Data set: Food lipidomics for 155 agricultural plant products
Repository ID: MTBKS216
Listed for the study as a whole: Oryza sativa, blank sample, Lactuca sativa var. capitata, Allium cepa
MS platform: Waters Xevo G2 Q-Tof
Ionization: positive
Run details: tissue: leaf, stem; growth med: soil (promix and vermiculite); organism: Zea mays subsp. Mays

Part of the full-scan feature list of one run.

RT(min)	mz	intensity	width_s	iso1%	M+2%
11.71	780.713	7.3e2	6	-	-
11.71	766.684	5.9e2	1	-	-
11.71	179.068	5.6e2	2	-	-
11.71	207.159	5.5e2	3	-	-
11.71	825.757	5.3e2	2	-	-
11.71	824.732	1.5e3	2	-	-
11.71	810.746	1.2e3	4	-	-
11.71	151.098	1.0e3	11	-	-
11.71	441.299	6.2e2	3	-	-
11.71	824.783	5.9e2	2	-	-
11.71	852.780	5.6e2	3	-	-
11.72	267.152	7.5e2	2	-	-
11.72	171.130	7.2e2	2	-	-
11.72	195.127	9.6e2	2	-	-
11.72	808.742	9.0e2	5	-	-
11.73	171.148	1.5e3	2	-	-
11.73	808.726	1.4e3	6	-	-
11.73	794.719	1.3e3	3	-	-
11.73	902.792	5.7e2	2	-	-
11.73	518.296	6.5e2	2	-	-
11.73	226.190	6.4e2	2	-	-
11.73	792.687	4.8e2	2	-	-
11.74	965.916	1.0e3	5	-	-
11.74	183.100	6.5e2	2	-	-
11.74	151.095	6.4e2	2	-	-
11.74	237.169	5.3e2	3	-	-
11.74	405.259	4.9e2	1	-	-
11.74	834.746	6.6e2	5	-	-
11.74	384.353	6.5e2	1	-	-
11.74	848.759	5.5e2	2	-	-
11.74	865.807	4.9e2	4	-	-
11.74	850.802	4.6e2	2	-	-
11.75	338.338	1.0e3	2	-	-
11.75	102.091	8.0e2	4	-	-
11.75	371.312	7.8e2	3	-	-
11.75	129.109	6.2e2	2	-	-
11.75	447.347	6.0e2	2	-	-
11.75	139.043	5.4e2	2	-	-
11.75	309.224	4.7e2	3	-	-
11.75	768.703	1.4e3	2	-	-
11.75	824.755	1.1e3	2	-	-
11.75	822.751	1.1e3	2	-	-
11.75	806.736	6.0e2	5	-	-
11.75	429.378	4.7e2	1	-	-
11.76	836.774	9.2e2	3	-	-
11.76	796.736	7.8e2	2	-	-
11.76	241.706	6.2e2	3	-	-
11.76	715.507	5.0e2	7	-	-
11.76	835.765	4.9e2	5	-	-
11.76	188.959	1.9e3	7	-	-
11.76	838.795	7.2e2	2	-	-
11.76	177.058	6.5e2	2	-	-
11.76	823.774	6.4e2	3	-	-
11.77	251.188	2.0e3	5	-	-
11.77	267.143	1.2e3	7	-	-
11.77	991.944	1.2e3	2	-	-
11.77	851.792	6.5e2	2	-	-
11.77	226.183	6.0e2	5	-	-
11.77	450.335	5.3e2	3	-	-
11.77	421.320	4.7e2	4	-	-
11.77	795.702	4.6e2	4	-	-
11.77	171.150	1.3e3	9	-	-
11.77	690.503	1.2e3	9	-	-
11.77	688.486	1.1e3	4	-	-
11.77	444.409	8.7e2	5	-	-
11.77	716.516	7.6e2	2	-	-
11.77	211.171	6.0e2	1	-	-
11.78	399.349	1.6e3	1	-	-
11.78	714.502	1.3e3	5	-	-
11.78	193.145	1.1e3	3	-	-
11.78	405.263	5.6e2	2	-	-
11.78	836.752	5.5e2	4	-	-
11.78	1006.885	1.4e3	1	-	-
11.78	964.915	9.3e2	2	-	-
11.78	413.268	8.3e2	8	-	-
11.78	117.092	4.7e2	4	-	-
11.79	241.202	1.8e3	12	-	-
11.79	139.050	1.1e3	4	-	-
11.79	821.736	5.5e2	4	-	-
11.79	836.788	5.4e2	3	-	-
11.79	229.197	5.1e2	1	-	-
11.79	171.152	1.0e3	2	-	-
11.79	848.768	7.4e2	4	-	-
11.79	135.099	6.7e2	3	-	-
11.79	796.767	6.6e2	3	-	-
11.79	193.141	1.3e3	2	-	-
11.79	990.952	9.5e2	3	-	-
11.79	850.807	8.0e2	3	-	-
11.79	338.338	8.0e2	2	-	-
11.79	808.732	7.6e2	3	-	-
11.79	311.165	4.8e2	4	-	-
11.81	279.156	1.9e3	3	-	-
11.81	852.799	7.8e2	4	-	-
11.81	965.914	5.7e2	3	-	-
11.81	837.772	5.3e2	1	-	-
11.81	688.495	5.5e2	3	-	-
11.81	825.766	5.5e2	3	-	-
11.81	990.917	8.7e2	2	-	-
11.81	824.783	7.6e2	2	-	-
11.81	695.461	6.7e2	4	-	-
11.82	251.184	2.0e3	4	-	-
11.82	449.340	8.3e2	3	-	-
11.82	715.494	5.5e2	3	-	-
11.82	163.135	4.8e2	7	-	-
11.82	179.071	6.1e2	8	-	-
11.82	780.715	6.0e2	2	-	-
11.82	964.932	4.7e2	3	-	-
11.83	338.345	8.2e2	2	-	-
11.83	823.730	7.4e2	1	-	-
11.83	690.518	7.1e2	2	-	-
11.83	199.166	5.5e2	2	-	-
11.83	1006.909	4.8e2	2	-	-
11.83	517.294	1.5e3	11	-	-
11.84	836.761	7.4e2	4	-	-
11.84	371.314	7.3e2	4	-	-
11.84	346.291	5.0e2	2	-	-
11.84	792.703	4.8e2	1	59	-
11.85	447.346	6.5e2	5	-	-
11.85	226.183	5.7e2	3	-	-
11.85	421.325	5.0e2	3	-	-
11.85	199.172	5.1e2	2	-	-
11.85	413.262	8.7e2	3	-	-
11.85	862.782	6.0e2	1	-	-
11.85	849.773	5.8e2	6	-	-
11.85	719.458	5.7e2	2	-	-
11.85	393.295	5.1e2	2	-	-
11.85	695.452	5.0e2	3	-	-
11.86	518.300	5.1e2	1	-	-
11.86	241.199	1.4e3	2	-	-
11.86	167.035	8.0e2	3	-	-
11.86	836.765	6.0e2	1	-	-
11.87	850.804	9.7e2	2	-	-
11.87	207.161	9.3e2	2	-	-
11.87	712.487	6.6e2	7	-	-
11.87	835.728	5.8e2	2	-	-
11.87	195.123	5.8e2	3	-	-
11.87	182.189	5.0e2	3	-	-
11.87	188.960	1.7e3	2	-	-
11.87	399.345	1.6e3	7	26	-
11.87	782.722	7.3e2	3	-	-
11.87	838.768	5.9e2	2	68	-
11.88	251.187	1.7e3	5	-	-
11.88	119.090	1.0e3	2	-	-
11.88	715.483	8.2e2	2	-	-
11.88	447.340	5.4e2	3	-	-
11.88	193.147	1.2e3	1	-	-
11.88	824.761	1.1e3	5	-	-
11.88	823.749	9.1e2	8	-	-
11.88	338.348	6.6e2	2	-	-
11.88	688.497	5.9e2	2	-	-
11.88	1016.948	5.8e2	3	-	-
11.88	689.505	5.2e2	2	-	-
11.88	688.476	5.6e2	3	-	-
11.88	797.734	5.2e2	6	-	-
11.88	990.959	4.9e2	2	-	-
11.88	177.055	4.6e2	7	-	-
11.89	428.391	6.1e2	3	-	-
11.89	852.812	6.0e2	1	-	-
11.89	794.699	5.6e2	2	-	-
11.89	179.069	5.6e2	2	-	-
11.89	267.142	9.5e2	3	-	-
11.89	714.494	7.5e2	3	-	-
11.90	279.157	1.2e3	1	-	-
11.90	449.335	1.1e3	3	-	-
11.90	171.146	9.3e2	2	-	-
11.90	226.179	7.1e2	3	-	-
11.90	433.322	6.2e2	2	-	-
11.90	420.315	1.7e3	2	-	-
11.90	690.482	1.0e3	2	-	-
11.90	413.269	9.0e2	2	-	-
11.90	237.168	5.8e2	5	-	-
11.90	795.718	5.0e2	3	-	-
11.91	139.050	8.5e2	11	-	-
11.91	838.781	7.1e2	3	-	-
11.91	293.172	4.7e2	1	-	-
11.91	849.765	6.5e2	4	-	-
11.91	151.090	5.9e2	2	-	-
11.91	922.853	5.4e2	3	-	-
11.92	978.922	1.1e3	1	-	-
11.92	1016.967	5.2e2	1	-	-
11.92	444.404	8.3e2	5	37	-
11.92	809.730	6.4e2	4	-	-
11.92	716.524	5.0e2	3	-	-
11.93	428.379	1.2e3	3	-	-
11.93	780.698	6.7e2	2	-	-
11.93	102.094	6.1e2	7	-	-
11.93	182.189	6.1e2	1	-	-
11.93	167.033	6.0e2	2	-	-
11.93	519.307	1.2e3	2	-	-
11.93	149.027	1.2e3	2	-	-
11.93	444.393	7.4e2	5	-	-
11.94	782.714	6.9e2	2	80	-
11.94	714.503	1.3e3	10	-	-
11.94	796.724	1.1e3	6	-	-
11.94	850.783	8.3e2	3	-	-
11.94	235.177	6.6e2	2	-	-
11.94	237.173	5.0e2	1	-	-
11.95	517.286	1.8e3	2	-	-
11.95	371.315	9.3e2	2	-	-
11.95	806.731	5.8e2	4	-	-
11.95	226.181	4.7e2	3	-	-
11.95	796.737	1.4e3	5	-	-
11.95	794.706	1.1e3	3	47	-
11.95	209.079	6.8e2	2	-	-
11.95	311.171	5.5e2	2	-	-
11.95	766.681	5.5e2	2	-	-
11.95	111.092	4.8e2	5	-	-
11.96	151.095	1.3e3	2	-	-
11.96	852.785	9.8e2	2	-	-
11.96	449.340	6.3e2	2	-	-
11.96	876.783	5.2e2	2	-	-
11.96	796.762	4.7e2	3	-	-
11.96	450.348	6.7e2	2	-	-
11.96	822.737	1.2e3	4	-	-
11.96	135.100	7.4e2	2	-	-
11.96	838.768	7.0e2	3	-	-
11.97	820.752	7.4e2	2	-	-
11.97	217.108	5.2e2	1	-	-
11.97	399.340	1.4e3	3	40	-
11.97	836.783	7.4e2	3	-	-
11.97	811.755	4.8e2	4	-	-
11.98	716.498	9.0e2	1	-	-
11.98	690.502	1.2e3	8	-	-
11.98	413.265	8.8e2	6	-	-
11.99	836.763	9.8e2	6	-	-
11.99	393.290	7.9e2	6	-	-
11.99	195.122	7.4e2	1	-	-
11.99	864.791	5.2e2	9	-	-
11.99	518.296	5.0e2	2	-	-
11.99	311.166	5.6e2	2	-	-
12.00	241.203	1.6e3	8	-	-
12.00	171.149	1.4e3	10	-	-
12.00	428.388	8.1e2	2	-	-
12.00	978.934	6.9e2	3	-	-
12.00	821.740	6.2e2	2	-	-
12.00	149.934	1.8e3	3	-	-
12.00	450.338	5.7e2	2	-	-
12.00	876.795	5.6e2	2	-	-
12.00	835.754	7.3e2	1	-	-
12.00	848.744	5.9e2	2	-	-
12.01	279.156	2.2e3	1	-	-
12.01	834.735	5.0e2	4	-	-
12.01	157.087	4.8e2	5	-	-
12.01	863.777	4.8e2	2	-	-
12.01	824.766	1.1e3	9	-	-
12.01	942.878	9.6e2	2	-	-
12.02	768.704	7.6e2	5	-	-
12.02	796.724	7.5e2	1	-	-
12.02	766.690	6.1e2	2	-	-
12.02	821.729	1.3e3	1	-	-
12.02	822.753	1.2e3	6	-	-
12.02	237.167	5.1e2	6	-	-
12.03	195.124	6.7e2	3	-	-
12.03	199.169	6.5e2	2	-	-
12.03	156.112	5.3e2	2	-	-
12.03	825.785	4.7e2	2	-	-
12.03	978.925	4.7e2	3	-	-
12.03	518.305	4.7e2	2	-	-
12.03	114.092	1.1e3	17	-	-
12.03	688.490	6.2e2	5	57	-
12.03	834.753	5.7e2	7	-	-
12.04	808.734	1.0e3	11	48	-
12.04	193.143	9.3e2	3	-	-
12.04	715.506	6.4e2	5	-	-
12.04	427.351	6.0e2	3	-	-
12.04	444.412	1.1e3	3	-	-
12.04	823.755	8.4e2	3	-	-
12.04	850.774	1.0e3	2	-	-
12.04	780.697	6.4e2	2	-	-
12.05	338.340	1.1e3	12	-	-
12.05	399.337	8.7e2	2	-	-
12.05	820.732	5.7e2	2	-	-
12.05	810.737	5.5e2	2	-	-
12.05	167.033	5.0e2	8	-	-
12.05	712.493	4.6e2	3	-	-
12.05	449.337	1.1e3	5	-	-
12.05	716.515	6.7e2	5	-	-
12.05	102.092	5.6e2	3	-	-
12.05	163.131	4.8e2	1	-	-
12.06	810.748	1.2e3	6	53	-
12.06	413.261	8.6e2	2	-	-
12.06	517.285	8.3e2	3	-	-
12.06	251.185	1.6e3	2	-	-
12.07	279.154	1.0e3	2	-	-
12.07	267.149	9.5e2	2	-	-
12.07	117.096	9.1e2	1	-	-
12.07	477.369	7.2e2	2	-	-
12.07	226.180	6.3e2	3	-	-
12.07	309.227	6.0e2	5	-	-
12.07	111.090	5.8e2	3	-	-
12.07	129.100	1.0e3	2	-	-
12.07	796.720	5.9e2	2	-	-
12.07	107.071	4.7e2	3	-	-
12.08	188.959	2.0e3	16	-	-
12.08	836.768	9.9e2	2	-	-
12.08	477.361	7.5e2	2	-	-
12.08	943.917	6.3e2	3	-	-
12.08	796.754	6.1e2	4	-	-
12.08	207.155	5.5e2	2	-	-
12.08	449.331	1.0e3	2	-	-
12.08	978.936	7.7e2	2	-	-
12.08	835.756	6.1e2	3	-	-
12.08	794.720	1.2e3	16	-	-
12.08	139.049	8.9e2	4	-	-
12.08	688.479	6.9e2	2	-	-
12.08	234.058	5.2e2	1	-	-
12.08	863.782	4.7e2	2	-	-
12.09	850.779	8.6e2	2	52	-
12.09	820.761	8.2e2	2	-	-
12.09	825.765	8.0e2	8	-	-
12.09	821.739	7.6e2	2	-	-
12.10	942.890	9.7e2	2	-	-
12.10	695.441	5.5e2	1	-	-
12.10	117.092	4.9e2	4	-	-
12.11	151.097	9.0e2	8	-	-
12.11	714.502	1.0e3	6	-	-
12.11	782.725	8.3e2	6	45	-
12.11	226.182	5.3e2	4	-	-
12.12	444.407	9.2e2	5	-	-
12.12	797.735	6.9e2	3	-	-
12.12	485.439	4.7e2	3	-	-
12.12	809.724	1.0e3	2	-	-
12.12	837.768	6.6e2	9	-	-
12.13	280.161	1.0e3	1	-	-
12.13	834.751	9.2e2	5	-	-
12.13	135.101	5.9e2	1	-	-
12.13	849.790	4.9e2	1	-	-
12.13	111.092	6.9e2	2	-	-
12.13	796.712	6.3e2	1	-	-
12.14	420.312	1.9e3	2	-	-
12.14	399.338	9.5e2	3	-	-
12.14	413.266	8.4e2	12	-	-
12.14	863.769	5.6e2	3	-	-
12.14	428.370	4.9e2	3	-	-
12.14	190.958	2.0e3	66	-	-
12.14	809.754	6.8e2	4	-	-
12.14	119.089	5.7e2	2	-	-
12.14	866.795	5.6e2	1	-	-
12.15	836.777	1.1e3	5	-	-
12.15	795.728	5.9e2	3	-	-
12.15	182.191	5.2e2	8	-	-
12.15	199.168	4.8e2	4	-	-
12.15	420.321	1.3e3	3	-	-
12.15	838.769	8.8e2	7	-	-
12.15	848.756	7.1e2	3	-	-
12.15	279.159	1.6e3	8	-	-
12.15	824.761	9.8e2	2	-	-
12.15	195.124	6.4e2	10	-	-
12.15	139.045	5.7e2	2	-	-
12.15	691.509	5.5e2	3	-	-
12.16	811.742	9.1e2	1	-	-
12.16	449.335	9.1e2	6	-	-
12.16	518.299	7.0e2	5	-	-
12.16	768.707	6.7e2	6	-	-
12.16	823.755	9.6e2	10	-	-
12.17	267.146	1.0e3	8	-	-
12.17	311.162	6.5e2	4	-	-
12.17	393.292	5.9e2	3	-	-
12.17	241.702	5.7e2	4	-	-
12.18	251.186	1.6e3	5	-	-
12.18	716.518	6.2e2	4	-	-
12.18	309.216	6.2e2	3	-	-
12.18	851.794	5.2e2	3	81	-
12.19	519.294	1.5e3	26	-	-
12.19	688.488	8.6e2	2	-	-
12.19	444.415	5.0e2	3	-	-
12.19	123.935	4.8e2	4	-	-
12.20	690.491	9.8e2	3	-	-
12.20	444.399	9.5e2	2	-	-
12.20	824.775	7.5e2	5	-	-
12.20	420.331	5.1e2	3	-	-
12.20	839.778	4.8e2	2	-	-
12.20	400.346	4.7e2	7	-	-
12.21	824.763	1.1e3	3	-	-
12.21	850.782	6.1e2	6	-	-
12.21	820.719	4.9e2	5	-	-
12.21	312.364	5.6e2	2	-	-
12.21	135.106	5.4e2	2	-	-
12.21	863.787	5.1e2	4	-	-
12.21	166.959	4.9e2	2	-	-
12.22	796.742	1.6e3	2	-	-
12.22	690.480	1.2e3	2	-	-
12.22	795.727	8.3e2	4	-	-
12.22	371.305	7.4e2	2	-	-
12.22	810.735	7.4e2	3	-	-
12.22	715.519	4.9e2	2	-	-
12.22	338.340	1.0e3	9	-	-
12.23	251.187	1.6e3	2	-	-
12.23	834.775	1.1e3	2	-	-
12.23	848.771	9.8e2	3	-	-
12.23	878.806	6.9e2	2	-	-
12.23	380.331	6.1e2	2	-	-
12.23	518.290	5.4e2	4	-	-
12.23	279.160	1.3e3	6	-	-
12.23	519.289	1.1e3	2	-	-
12.23	821.724	6.0e2	3	-	-
12.24	782.732	1.1e3	2	-	-
12.24	809.725	7.0e2	2	-	-
12.24	311.164	5.6e2	2	-	-
12.24	167.084	5.2e2	4	-	-
